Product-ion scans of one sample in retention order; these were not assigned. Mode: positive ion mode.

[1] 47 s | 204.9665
188.070 100
181.952 16
176.014 33
171.160 4
170.059 6
162.952 8
162.107 12
159.960 11
159.093 11
158.011 10
132.101 20

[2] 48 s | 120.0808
120.080 100
120.012 15
119.085 7

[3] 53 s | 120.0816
120.080 100
120.014 18

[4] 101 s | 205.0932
189.123 3
189.077 10
188.070 100
186.955 5
170.068 2
169.080 3
163.124 5
160.085 4
159.091 9
158.117 5
146.062 12
144.079 2
141.004 7
132.077 3

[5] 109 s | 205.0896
189.071 4
188.070 100
176.019 2
170.060 2
163.940 3
160.096 3
159.091 7
147.044 3
146.059 14
138.055 2

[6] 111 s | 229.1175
211.106 16
204.968 21
202.948 15
195.012 13
187.000 13
184.202 7
183.111 100
181.951 21
176.975 16
163.940 22
151.091 16
118.088 47
97.992 18
95.084 27

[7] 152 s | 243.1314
227.126 37
225.120 64
215.150 12
198.124 34
197.129 72
148.068 26
132.096 100
102.064 31

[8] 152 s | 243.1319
228.927 21
225.121 55
207.119 11
201.149 28
198.115 43
197.125 68
158.110 34
132.099 100
114.101 39

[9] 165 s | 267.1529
267.156 100
252.089 2
249.142 12
233.122 7
231.106 6
230.032 9
213.055 6
189.038 7
183.099 5
179.071 5
173.097 6
161.092 9
114.058 4
95.892 1

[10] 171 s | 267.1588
267.156 100
250.291 2
250.112 9
249.111 30
245.081 6
233.194 8
227.048 7
224.964 8
217.084 7
208.100 5
187.073 6
170.074 6
133.036 7
96.087 9

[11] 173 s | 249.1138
238.040 55
231.102 74
226.001 51
221.087 52
219.103 93
216.082 78
215.130 57
203.090 94
202.059 86
189.089 68
171.144 68
171.085 97
161.098 100
144.056 43

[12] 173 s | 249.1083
249.112 100
235.079 10
216.077 32
204.071 8
203.071 15
201.012 9
193.025 10
191.103 11
173.102 14
173.059 8
127.059 16
111.004 13
88.076 11

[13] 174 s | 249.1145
231.101 82
218.090 84
163.115 60
159.076 100
153.094 85

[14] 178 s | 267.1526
267.156 100
249.106 5
221.047 4
201.010 5
166.090 6
165.105 7

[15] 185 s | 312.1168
312.113 100
295.190 8
295.130 8
295.090 6
277.120 10
264.155 22
251.156 6
247.096 10
237.092 13
221.109 15
211.070 7
189.072 10
151.033 8
140.077 8

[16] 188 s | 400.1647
400.170 100
353.111 9
352.204 20
313.217 12
295.085 10
269.086 8
257.174 10
247.117 17
245.164 8
222.111 20
221.107 66
219.091 10
206.079 9
181.081 7

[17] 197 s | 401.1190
399.126 74
384.245 50
384.150 65
383.147 50
381.267 58
357.222 54
349.947 78
323.130 68
321.110 72
255.053 95
223.095 100
217.087 61
205.087 47
129.017 73

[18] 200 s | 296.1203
296.124 100
277.179 9
276.099 12
254.083 16
253.081 25
231.028 10
221.106 24
210.036 13
193.098 11
179.046 10
177.070 11
176.964 13
167.073 9
144.087 10

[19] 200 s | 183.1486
183.146 70
159.970 41
157.143 12
156.139 100
149.099 13
141.959 14
131.974 10
128.019 19

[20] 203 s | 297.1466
297.144 100
279.140 68
268.141 31
257.248 27
250.101 19
239.239 32
238.131 23
238.097 20
237.093 29
221.120 22
200.157 28
179.009 21
133.065 27
107.044 29

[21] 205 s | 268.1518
268.152 100
264.877 7
252.832 8
250.143 4
249.152 11
227.086 7
207.061 3
187.140 5
175.067 4
175.001 5
139.103 6

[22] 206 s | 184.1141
184.114 100
181.099 12
163.204 4
163.120 21
161.095 53
159.967 24
156.138 19
154.060 15
143.091 29
141.097 21
113.962 16

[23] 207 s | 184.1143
184.115 100
179.103 6
163.119 8
161.098 54
159.967 12
143.084 11
140.995 7
125.036 10
113.964 10
99.060 9
97.968 8
93.038 8
84.965 9
75.024 6

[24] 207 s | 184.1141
184.113 100
179.106 14
167.103 13
165.091 14
163.119 7
162.105 7
161.098 35
156.133 27
124.079 10
115.923 3
109.062 10
95.012 12
81.068 2

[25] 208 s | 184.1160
184.114 69
177.976 31
163.110 18
161.098 100
157.136 19
156.142 25
148.090 26
143.091 22
141.054 24
140.002 24
101.041 22
76.029 21

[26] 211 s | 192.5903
177.066 30
165.133 37
148.075 26
135.044 26
133.104 24
114.114 30
113.107 100
111.077 23

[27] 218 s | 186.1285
186.129 73
182.126 7
181.970 5
181.128 27
180.019 3
164.115 13
163.115 100
162.099 7
145.103 13
127.095 11
125.064 5

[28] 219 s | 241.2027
241.203 100
237.020 8
203.127 9
179.101 6
167.072 7
163.086 6
158.155 8
140.146 10
124.117 8
123.116 18
121.101 8
107.050 5
95.085 10
84.077 6

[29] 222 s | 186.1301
186.133 84
182.135 7
181.127 42
177.032 5
164.111 7
163.115 100
163.010 5
162.006 6
158.961 7
154.065 9
145.104 16
133.098 7
127.101 10
120.047 7

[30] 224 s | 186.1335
182.128 6
181.957 7
181.125 39
177.015 7
164.120 5
163.938 11
163.114 100
163.006 5
149.097 7
128.095 5
125.036 8
121.069 7
116.973 6
95.015 6

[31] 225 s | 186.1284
186.127 68
181.127 9
170.059 11
164.112 22
163.938 10
163.114 100
161.095 17
145.108 7
128.949 7
127.093 11
99.060 12
93.037 18

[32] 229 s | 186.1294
186.129 31
182.130 4
181.124 21
177.015 5
166.132 4
165.112 4
164.116 11
163.114 100
145.101 4
99.062 4
95.016 5
93.038 5
84.958 4
75.026 4

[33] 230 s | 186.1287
186.130 100
182.126 19
181.125 50
179.958 6
170.058 7
164.118 35
163.112 75
146.814 2
145.180 2
127.091 18
121.066 6
107.051 8
79.021 13

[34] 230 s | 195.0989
195.097 100
172.980 19
168.149 7
167.103 19
145.819 8
140.998 19
98.982 16

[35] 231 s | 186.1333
182.108 11
181.126 37
165.949 2
164.121 24
163.115 100
163.077 9
162.003 10
157.126 2
145.109 12
121.069 12
97.030 10
75.025 6

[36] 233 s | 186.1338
182.134 9
181.125 91
169.122 13
164.111 28
163.116 100
162.010 17
146.958 11
145.107 34
127.091 45
127.071 13
84.963 19

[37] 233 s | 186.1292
186.130 71
182.123 10
181.126 28
164.943 7
164.117 21
163.114 100
145.118 10
145.108 9
143.083 8
127.094 9
125.061 8
107.052 8
93.037 5
89.040 6

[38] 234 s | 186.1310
186.129 100
182.135 5
181.127 66
169.086 4
164.115 8
163.114 100
159.011 5
145.103 13
127.090 5
93.037 7
79.019 6

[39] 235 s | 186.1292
186.130 77
182.123 7
181.950 6
181.124 39
180.972 3
180.016 4
167.104 3
164.121 5
163.114 100
145.106 9
127.093 6
95.017 4
93.036 4
89.043 7

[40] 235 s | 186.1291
186.130 78
182.127 10
181.123 22
172.108 4
168.987 3
165.119 4
164.111 9
163.937 5
163.115 100
145.101 11
128.949 4
99.058 4
93.036 4
79.020 5

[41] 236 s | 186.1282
186.130 56
181.125 19
164.112 15
163.943 5
163.115 100
161.092 5
159.011 4
146.107 3
145.104 15
141.078 4
127.092 10
93.034 6
79.025 5
75.024 7

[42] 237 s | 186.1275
186.130 100
181.126 36
176.961 5
165.104 5
163.114 98
146.107 3
145.101 23
97.989 3

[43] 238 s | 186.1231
182.127 3
181.125 39
167.112 5
164.112 16
163.114 100
162.018 5
161.102 4
145.103 12
121.099 5
117.983 6
112.063 6

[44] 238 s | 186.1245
182.120 8
181.125 57
181.090 3
165.119 4
165.106 3
164.115 11
163.114 100
153.054 5
146.108 3
145.101 14
140.072 4
127.092 8
111.079 6
83.048 4

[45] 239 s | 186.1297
186.133 66
182.128 11
181.126 42
177.019 10
164.121 11
163.115 100
159.004 7
157.044 5
145.102 13
128.093 4
127.095 6
117.080 4
95.017 6
94.035 4

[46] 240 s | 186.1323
186.131 53
182.126 11
181.124 66
177.015 4
169.085 7
167.069 4
164.116 12
163.114 100
145.101 12
127.090 12
107.048 4
102.036 5

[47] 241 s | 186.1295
186.131 52
181.126 25
164.117 6
163.114 100
161.100 3
149.125 4
145.102 19
137.130 5
127.095 3
107.053 4
95.015 3
79.023 4

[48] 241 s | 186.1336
184.020 4
181.127 19
177.015 3
170.010 4
164.114 9
163.115 100
161.098 5
145.101 8
143.959 3
127.094 12
100.067 5
99.064 7
93.040 4
75.028 3

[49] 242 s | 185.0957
181.124 51
179.982 4
164.114 6
163.115 100
163.003 7
162.104 6
161.096 4
145.105 7
143.975 6
143.091 4
139.111 5
127.091 15
121.071 5
89.042 5

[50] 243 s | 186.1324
186.131 91
183.132 5
182.131 7
181.122 37
176.023 5
164.113 18
163.115 100
145.100 18
143.990 5
142.162 6
129.086 4
127.094 7
121.068 7
101.043 9

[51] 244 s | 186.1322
186.130 100
181.125 34
177.092 3
164.116 10
163.114 94
162.875 2
145.103 12
127.103 5
121.065 3
117.078 3
114.970 3
102.969 2
99.061 2
95.018 2

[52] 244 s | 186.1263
181.126 49
167.111 5
165.117 5
164.121 13
163.935 3
163.114 100
145.105 12
127.094 8
115.054 4
101.045 4
93.035 6
79.020 4
77.039 3
77.002 3

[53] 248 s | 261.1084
261.106 100
256.962 16
223.138 21
175.068 5
166.959 9
124.934 15
121.099 18

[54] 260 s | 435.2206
435.223 55
415.205 100
397.198 37
339.161 35
322.156 18
293.146 27
281.157 29
264.114 18
263.148 22
237.129 33
213.124 23
209.102 20
171.075 19
161.097 21

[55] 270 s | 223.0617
223.064 100
193.974 16
191.004 29
159.974 24
136.932 27

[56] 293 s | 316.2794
299.278 15
298.271 20
297.245 11
281.260 12
280.261 100
278.262 13
260.230 14
250.252 22
215.059 14
195.228 12
195.186 13
171.060 14
99.080 13
86.061 12

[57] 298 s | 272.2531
272.255 55
270.223 9
260.151 10
255.239 23
254.247 100
226.238 3
217.195 9
212.195 11
207.139 15
93.067 17

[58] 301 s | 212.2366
212.237 100
123.042 18

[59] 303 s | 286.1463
286.145 100
244.257 6
219.039 6
218.056 4
212.121 7
201.053 32
195.179 7
151.098 6
85.062 7

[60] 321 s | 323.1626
323.167 100
321.202 12
282.139 15
279.129 10
263.078 13
248.119 15
230.126 20
227.112 13
187.109 14
185.104 17
169.063 15
168.090 14
160.080 11
157.104 17

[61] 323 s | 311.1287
311.125 100
308.893 11
296.200 5
287.150 6
201.150 11
173.102 8
142.911 8

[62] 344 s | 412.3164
412.321 100
361.032 3
355.208 3
344.881 5
321.250 5
320.255 13
317.145 3
296.302 3
277.120 2
206.108 4
125.097 4
103.051 3
95.052 3
91.053 4

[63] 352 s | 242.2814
223.131 59
207.138 30
187.117 37
187.041 75
175.086 77
163.107 67
154.130 80
142.090 96
83.085 100

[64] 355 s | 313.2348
313.233 100
296.230 3
295.193 10
290.040 12
273.137 9
266.947 9
185.020 7
113.059 10
109.105 17

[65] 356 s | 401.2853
401.283 100
399.378 15
399.275 9
399.176 43
357.240 12
320.278 16
296.297 23
295.358 10
294.761 14
283.267 12
259.094 11
245.151 11
214.141 14
204.072 12

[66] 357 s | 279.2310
279.229 100
261.217 8
261.177 8
191.138 9
177.132 12
169.128 9
167.103 9
163.115 8
149.020 8
137.134 29
124.115 9
123.120 18
109.099 12
97.065 10

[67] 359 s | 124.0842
124.088 100
107.059 11

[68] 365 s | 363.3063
363.306 56
361.233 46
329.287 67
327.230 54
306.150 49
303.135 55
301.206 51
287.169 76
267.231 100
255.060 16
243.096 56
221.147 23
195.120 41

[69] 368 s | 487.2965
437.174 10
423.272 11
409.343 12
408.342 32
407.336 100
401.168 11
383.192 10
254.959 10
239.153 22
233.157 9
169.192 10
149.098 12
133.085 19
89.060 9

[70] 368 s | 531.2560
531.259 100
529.348 7
514.403 6
499.328 7
451.366 11
371.256 7
351.229 7
328.240 7
277.213 8
272.187 8
240.979 7
140.115 7
133.085 8
123.038 7

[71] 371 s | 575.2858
575.287 100
544.886 4
496.386 4
496.057 5
495.404 6
455.335 7
327.263 4
301.188 4
285.158 4
245.141 4
239.084 4
177.099 4
131.070 4
89.059 4

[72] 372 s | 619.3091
619.307 100
581.379 3
540.024 3
500.363 4
499.358 11
413.976 3
393.969 2
331.957 3
290.928 3
287.947 5
285.955 4
271.934 3
269.930 3
239.085 3

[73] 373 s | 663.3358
663.336 100
563.400 2
544.394 2
543.388 12
541.395 2
513.307 2
367.269 2
345.241 2
337.208 2
331.172 2
323.173 2
289.162 2
225.104 2
184.073 2

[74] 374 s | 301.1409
282.250 67
245.069 98
224.094 62
193.199 73
193.127 100

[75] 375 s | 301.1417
299.350 65
274.015 25
259.993 68
245.227 51
193.188 79
173.049 94
161.092 100
99.984 63

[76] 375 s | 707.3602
707.364 100
627.471 6
607.420 2
606.418 2
588.426 4
587.412 12
539.347 2
413.198 2
325.171 2
311.299 2
283.275 2
257.245 2
177.111 2
147.076 2

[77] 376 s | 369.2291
354.264 7
305.155 7
290.273 6
289.277 9
283.256 6
196.068 5
187.029 31
127.144 8
109.075 8
107.070 100
106.048 7
101.057 8
95.090 7
89.062 21

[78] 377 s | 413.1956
411.243 33
411.092 100
395.291 25
389.098 31
343.171 27
319.289 41
313.257 41
297.285 27
282.167 42
226.172 29
223.134 25
206.969 35
193.085 29
151.094 52

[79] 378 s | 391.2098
391.210 15
389.251 18
373.222 20
355.074 18
313.241 23
312.254 26
311.252 100
301.046 14
265.141 15
225.060 28
207.028 20
203.176 19
183.003 17
167.047 20

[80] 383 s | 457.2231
457.221 100
455.317 6
440.327 10
437.438 10
422.306 6
377.328 4
377.272 6
368.277 8
325.200 7
325.152 7
317.202 6
312.256 8
195.120 6
176.129 4

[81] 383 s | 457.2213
457.217 100
455.318 10
455.181 8
441.303 8
435.222 7
422.342 8
387.145 8
377.320 20
357.131 6
333.238 10
311.144 8
195.124 12
142.086 9
97.063 9

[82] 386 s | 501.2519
501.246 100
486.355 11
485.342 17
456.207 14
433.194 11
397.174 10
381.284 10
359.214 10
279.189 10
239.156 9
233.190 8
205.126 9
193.087 8
175.108 10

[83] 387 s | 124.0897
124.087 100
97.063 7

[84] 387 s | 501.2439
501.246 100
499.371 6
485.339 7
456.201 5
433.195 5
422.357 6
421.295 6
333.235 7
292.243 5
277.263 6
177.109 6
133.085 10
115.072 6
89.058 9

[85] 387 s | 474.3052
472.309 27
428.208 15
411.153 15
395.361 15
394.352 23
377.321 100
348.966 22
260.204 18
208.101 19
196.127 16
195.117 20
178.118 21
159.082 22
133.089 25

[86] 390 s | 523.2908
504.265 3
485.334 4
479.985 3
449.189 3
444.340 29
443.333 100
433.369 3
281.175 3
277.924 3
223.102 4
184.076 10
127.116 3
125.100 3
101.060 4

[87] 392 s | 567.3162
565.369 7
564.356 3
532.274 3
531.308 3
489.376 11
488.368 28
487.359 100
485.409 4
471.335 3
468.032 3
291.202 3
267.266 3
247.167 4
203.110 5

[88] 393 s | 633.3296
633.324 100
553.436 1
514.380 3
513.373 5
371.224 2
284.171 1
283.265 2
265.100 2
245.202 1
184.074 2
177.117 1
118.096 2
105.071 1
100.077 1

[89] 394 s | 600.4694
600.474 100
583.458 17
583.422 8
485.214 7
429.258 6
418.811 5
288.048 5
261.161 6
251.130 5
177.112 13
161.122 10
159.123 5
117.090 6
99.122 7

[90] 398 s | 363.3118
361.239 29
343.963 19
291.165 31
257.243 25
195.121 77
187.135 38
181.078 20
179.106 34
177.119 85
152.110 19
151.073 44
133.088 100
107.068 58
89.054 34

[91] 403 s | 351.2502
351.251 100
349.260 3
349.239 3
349.199 4
334.353 2
331.305 18
313.053 4
304.110 3
247.084 4
235.127 6
167.026 4
145.104 4
115.076 4

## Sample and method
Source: Homo sapiens
Acquired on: maXis
Study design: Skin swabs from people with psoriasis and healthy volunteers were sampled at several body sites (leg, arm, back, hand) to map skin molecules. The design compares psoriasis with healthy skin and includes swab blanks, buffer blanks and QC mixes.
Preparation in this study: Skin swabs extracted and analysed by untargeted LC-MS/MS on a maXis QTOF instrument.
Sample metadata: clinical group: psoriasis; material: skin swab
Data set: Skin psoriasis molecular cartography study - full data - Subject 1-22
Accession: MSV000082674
